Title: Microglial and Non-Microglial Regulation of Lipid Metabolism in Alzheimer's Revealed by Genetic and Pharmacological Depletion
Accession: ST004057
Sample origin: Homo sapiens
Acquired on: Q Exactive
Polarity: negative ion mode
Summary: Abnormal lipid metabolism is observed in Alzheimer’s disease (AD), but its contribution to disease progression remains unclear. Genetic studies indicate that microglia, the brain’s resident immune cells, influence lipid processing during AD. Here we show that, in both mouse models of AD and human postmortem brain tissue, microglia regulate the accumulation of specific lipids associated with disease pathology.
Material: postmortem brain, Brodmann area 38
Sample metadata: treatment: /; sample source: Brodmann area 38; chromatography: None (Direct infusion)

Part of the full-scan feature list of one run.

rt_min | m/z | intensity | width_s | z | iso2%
3.53 | 564.530 | 7.3e4 | 15 | - | -
3.53 | 722.447 | 7.2e4 | 5 | - | -
3.53 | 867.515 | 7.0e4 | 11 | - | -
3.56 | 775.541 | 1.8e5 | 15 | - | -
3.56 | 723.472 | 1.5e5 | 19 | - | -
3.56 | 853.571 | 7.4e4 | 11 | - | -
3.56 | 779.572 | 7.0e4 | 11 | - | -
3.57 | 748.479 | 1.5e5 | 4 | - | -
3.57 | 833.546 | 1.3e5 | 10 | - | -
3.57 | 827.451 | 7.0e4 | 16 | - | -
3.59 | 834.556 | 8.5e4 | 9 | - | -
3.59 | 625.937 | 8.0e4 | 14 | - | -
3.59 | 776.552 | 7.2e4 | 10 | - | -
3.59 | 594.374 | 7.2e4 | 9 | - | -
3.59 | 917.531 | 7.1e4 | 9 | - | -
3.59 | 606.374 | 6.9e4 | 11 | 1 | -
3.60 | 958.913 | 8.4e4 | 15 | - | -
3.67 | 858.920 | 7.1e4 | 19 | - | -
3.68 | 816.569 | 2.3e5 | 15 | - | -
3.68 | 875.921 | 1.6e5 | 2 | - | -
3.68 | 809.546 | 1.5e5 | 5 | - | -
3.68 | 675.934 | 1.5e5 | 3 | - | -
3.68 | 892.611 | 1.1e5 | 3 | - | -
3.68 | 578.269 | 9.3e4 | 3 | - | -
3.68 | 821.527 | 8.7e4 | 4 | - | -
3.68 | 691.939 | 8.0e4 | 15 | - | -
3.68 | 643.442 | 7.6e4 | 4 | - | -
3.68 | 970.931 | 7.4e4 | 19 | - | -
3.68 | 776.552 | 6.9e4 | 3 | - | -
3.68 | 749.525 | 6.9e4 | 3 | - | -
3.75 | 744.475 | 4.2e5 | 19 | - | -
3.75 | 786.844 | 3.3e5 | 4 | - | -
3.75 | 849.540 | 3.1e5 | 4 | - | -
3.75 | 709.434 | 3.1e5 | 3 | - | -
3.75 | 852.835 | 2.7e5 | 18 | - | -
3.75 | 714.465 | 1.9e5 | 3 | - | -
3.75 | 825.541 | 1.7e5 | 4 | 1 | -
3.75 | 767.535 | 1.5e5 | 3 | - | -
3.75 | 768.524 | 1.4e5 | 3 | - | -
3.75 | 850.516 | 1.3e5 | 23 | - | -
3.75 | 834.576 | 1.1e5 | 3 | - | -
3.75 | 761.486 | 9.6e4 | 3 | - | -
3.75 | 974.822 | 9.5e4 | 3 | - | -
3.75 | 976.776 | 9.1e4 | 3 | - | -
3.75 | 975.913 | 8.6e4 | 4 | - | -
3.75 | 911.556 | 8.0e4 | 3 | - | -
3.75 | 765.561 | 7.9e4 | 3 | - | -
3.84 | 806.489 | 9.7e4 | 8 | - | -
3.87 | 712.982 | 1.3e5 | 7 | - | -
3.87 | 578.270 | 1.2e5 | 3 | - | -
3.87 | 779.572 | 7.2e4 | 5 | - | -
3.88 | 761.487 | 7.0e4 | 7 | - | -
